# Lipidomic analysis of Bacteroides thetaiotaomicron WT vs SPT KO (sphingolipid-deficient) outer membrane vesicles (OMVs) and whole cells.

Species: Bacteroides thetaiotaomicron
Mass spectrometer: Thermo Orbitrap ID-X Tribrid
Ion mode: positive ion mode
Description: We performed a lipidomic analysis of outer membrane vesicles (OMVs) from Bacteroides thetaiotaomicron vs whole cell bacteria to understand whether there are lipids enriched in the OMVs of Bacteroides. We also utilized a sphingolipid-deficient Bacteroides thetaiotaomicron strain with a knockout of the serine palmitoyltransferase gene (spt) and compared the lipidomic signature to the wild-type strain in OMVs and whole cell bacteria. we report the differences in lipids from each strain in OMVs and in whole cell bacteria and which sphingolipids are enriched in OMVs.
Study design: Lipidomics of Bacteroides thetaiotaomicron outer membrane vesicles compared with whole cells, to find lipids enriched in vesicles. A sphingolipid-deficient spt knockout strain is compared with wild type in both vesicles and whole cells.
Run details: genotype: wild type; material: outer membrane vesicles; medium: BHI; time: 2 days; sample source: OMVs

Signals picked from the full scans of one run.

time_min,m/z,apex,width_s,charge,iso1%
4.31,474.884,1.2e5,5,-,-
4.31,556.442,1.1e5,4,-,-
4.31,442.867,1.1e5,3,-,-
4.31,328.476,1.1e5,2,-,-
4.31,383.280,1.1e5,3,-,-
4.31,428.911,9.4e4,3,-,-
4.31,372.907,9.0e4,3,-,-
4.31,458.348,8.7e4,3,-,-
4.31,485.857,8.1e4,3,-,-
4.31,281.211,7.4e4,13,-,-
4.31,332.212,7.3e4,2,-,-
4.31,256.965,6.4e4,5,-,-
4.31,434.928,6.4e4,3,-,-
4.32,1024.620,4.0e5,3,1,77
4.32,502.374,3.3e5,2,1,31
4.32,726.513,3.0e5,2,-,-
4.32,468.867,2.1e5,5,-,-
4.32,310.310,2.1e5,3,1,14
4.32,488.900,7.6e4,11,-,-
4.32,392.881,6.9e4,4,-,-
4.32,634.452,7.7e4,1,-,-
4.33,297.082,7.4e4,2,-,-
4.33,416.214,6.3e4,13,-,-
4.33,454.867,5.3e4,2,-,-
4.33,455.288,2.0e5,2,2,57
4.33,478.304,7.6e4,2,-,-
4.33,433.275,6.5e4,2,-,-
4.34,395.241,8.3e4,2,1,24
4.35,390.285,2.1e5,3,1,21
4.35,672.411,3.6e5,2,1,43
4.35,401.128,6.7e4,3,-,-
4.35,365.167,6.5e4,2,-,-
4.35,339.158,6.2e4,2,-,-
4.35,340.261,5.9e4,4,-,-
4.36,628.385,2.5e5,3,1,46
4.36,584.358,1.7e5,2,1,38
4.36,540.332,1.2e5,3,1,33
4.36,848.631,1.0e5,4,1,50
4.36,598.219,8.9e4,3,1,25
4.36,456.332,5.9e4,4,1,38
4.36,422.255,5.6e4,3,-,-
4.36,396.347,5.4e4,4,-,-
4.36,558.204,5.4e4,2,-,-
4.37,254.284,3.5e5,3,-,-
4.37,454.245,3.3e5,2,1,20
4.37,468.261,1.9e5,3,1,22
4.37,240.269,1.6e5,2,1,16
4.37,408.240,1.4e5,2,1,21
4.37,530.232,1.3e5,2,1,28
4.37,516.216,1.2e5,3,-,-
4.37,536.248,1.1e5,3,1,29
4.37,522.233,9.7e4,3,1,23
4.37,687.556,8.3e4,2,1,32
4.37,822.394,6.3e4,3,2,87
4.37,584.203,6.0e4,3,-,-
4.37,633.572,5.8e4,2,-,-
4.37,659.524,5.4e4,3,1,46
4.37,471.236,5.2e4,3,-,-
4.37,572.220,5.1e4,2,-,-
4.37,500.358,5.1e4,4,-,-
4.37,299.222,2.3e5,9,-,-
4.37,640.207,8.2e4,2,1,26
4.37,626.191,5.7e4,3,1,35
4.37,476.227,5.0e4,4,-,-
4.38,527.305,1.1e5,2,1,28
4.39,623.570,3.3e5,2,1,34
4.39,438.343,5.2e4,3,-,-
4.39,482.369,5.0e4,3,-,-
4.39,428.301,1.1e5,3,1,28
4.39,370.332,5.7e4,3,-,-
4.40,472.327,2.4e5,3,1,27
4.40,520.312,1.1e5,2,1,20
4.40,392.314,1.0e5,3,-,-
4.40,621.554,9.2e4,2,-,-
4.40,282.279,8.8e4,3,1,23
4.40,390.358,7.3e4,3,1,27
4.41,560.379,2.8e5,3,1,32
4.41,516.353,2.6e5,3,1,30
4.41,525.267,9.0e4,2,1,24
4.41,604.406,2.4e5,3,1,32
4.41,648.432,1.6e5,3,1,43
4.41,692.458,1.2e5,3,1,42
4.41,326.378,8.5e4,2,-,-
4.41,321.204,7.0e4,9,-,-
4.41,281.295,6.9e4,3,-,-
4.42,297.082,9.1e4,2,-,-
4.42,307.224,7.1e4,3,-,-
4.42,223.064,6.4e4,2,-,-
4.42,736.484,6.0e4,3,1,34
4.42,297.046,5.7e4,3,-,-
4.42,371.101,5.3e4,2,-,-
4.43,285.242,1.4e5,3,-,-
4.43,305.295,6.8e4,3,-,-
4.43,314.305,1.7e5,4,1,23
4.43,452.870,1.2e5,7,-,-
4.44,336.287,3.1e5,3,1,20
4.44,353.266,2.2e5,2,-,-
4.44,450.873,6.5e4,7,-,-
4.45,272.258,2.7e5,4,1,18
4.45,294.240,2.2e5,4,1,18
4.45,272.295,1.9e5,3,1,13
4.45,294.277,6.1e4,2,-,-
4.45,865.412,5.3e4,2,2,68
4.46,402.358,2.3e5,3,1,28
4.46,454.374,1.4e5,3,1,32
4.46,349.295,1.3e5,3,-,-
4.46,305.269,1.2e5,3,-,-
4.46,366.322,1.0e5,3,-,-
4.46,393.321,5.5e4,4,-,-
4.47,429.198,3.3e5,3,1,22
4.47,447.149,2.1e5,3,1,19
4.47,515.136,1.8e5,3,1,25
4.47,410.348,1.3e5,3,1,23
4.47,415.183,1.2e5,3,1,39
4.47,498.400,1.1e5,3,1,25
4.47,439.150,1.1e5,3,1,19
4.47,410.324,1.1e5,3,-,-
4.47,424.183,1.0e5,2,-,-
4.47,697.355,1.0e5,2,1,48
4.47,542.426,9.0e4,4,-,-
4.47,425.167,6.6e4,3,-,-
4.47,451.144,5.9e4,3,-,-
4.47,695.081,5.5e4,3,-,-
4.47,433.133,3.8e5,3,1,19
4.47,349.181,3.2e5,3,1,19
4.47,397.172,2.6e5,3,1,24
4.47,501.121,2.2e5,3,1,27
4.47,577.107,1.7e5,3,1,25
4.47,713.319,1.4e5,2,1,45
4.47,465.160,1.4e5,3,1,20
4.47,563.091,1.3e5,3,1,24
4.47,708.364,1.3e5,2,1,41
4.47,457.193,1.2e5,2,1,28
4.47,605.079,1.2e5,3,1,29
4.47,591.122,1.1e5,3,1,29
4.47,583.124,1.1e5,3,-,-
4.47,527.130,1.1e5,3,1,30
4.47,541.146,9.6e4,2,-,-
4.47,619.095,9.4e4,3,-,-
4.47,454.867,9.3e4,8,-,-
4.47,740.597,8.6e4,2,-,-
4.47,613.078,7.6e4,4,-,-
4.47,781.307,7.1e4,2,1,56
4.47,719.336,7.1e4,2,-,-
4.47,745.346,7.0e4,2,-,-
4.47,456.209,6.8e4,3,-,-
4.47,681.065,6.8e4,3,1,33
4.47,495.104,6.4e4,3,-,-
4.47,443.305,6.3e4,2,-,-
4.47,447.209,6.2e4,2,-,-
4.47,569.108,6.2e4,4,1,41
4.47,795.323,5.6e4,2,-,-
4.47,509.119,5.3e4,3,-,-
4.47,857.293,5.1e4,2,-,-
4.47,330.300,5.1e4,3,-,-
4.48,400.379,1.8e5,3,1,28
4.48,599.062,7.9e4,2,-,-
4.48,244.263,7.4e4,7,-,-
4.48,466.374,7.2e4,4,1,27
4.48,738.442,6.9e4,3,1,57
4.48,321.240,6.2e4,4,-,-
4.48,441.216,5.7e4,5,-,-
4.48,510.400,5.4e4,4,-,-
4.48,529.152,5.2e4,3,-,-
4.48,507.138,5.1e4,3,-,-
4.49,352.246,7.7e4,2,-,-
4.49,524.361,6.5e4,4,2,96
4.49,228.232,2.9e5,3,1,15
4.49,502.349,8.7e4,4,2,54
4.49,462.237,8.3e4,8,-,-
4.50,898.610,1.7e5,4,1,53
4.50,313.274,1.5e5,5,1,24
4.50,480.335,1.2e5,4,2,54
4.50,299.258,5.1e4,5,-,-
4.51,458.323,1.5e5,4,2,53
4.51,394.329,8.5e4,2,1,28
4.51,942.636,7.4e4,3,1,59
4.51,709.357,5.4e4,2,-,-
4.51,854.584,3.8e5,4,1,43
4.51,325.235,1.3e5,2,1,18
4.51,436.309,1.1e5,3,2,49
4.51,639.460,8.2e4,2,-,-
4.51,347.198,6.2e4,2,-,-
4.52,594.546,1.4e5,2,1,37
4.52,906.672,6.3e4,5,1,59
4.52,394.316,2.8e5,2,1,17
4.52,638.572,1.2e5,2,-,-
4.52,247.206,9.1e4,3,-,-
4.52,377.290,5.0e4,3,-,-
4.53,411.322,2.7e5,3,1,22
4.53,330.300,8.5e4,3,-,-
4.53,253.128,8.3e4,3,-,-
4.53,352.282,7.4e4,3,-,-
4.53,421.316,6.7e4,2,-,-
4.53,499.374,6.5e4,3,1,43
4.54,315.180,2.6e5,3,1,15
4.54,463.303,2.4e5,3,1,23
4.54,455.348,1.5e5,3,1,43
4.54,291.232,1.2e5,3,-,-
4.54,507.329,1.0e5,3,1,36
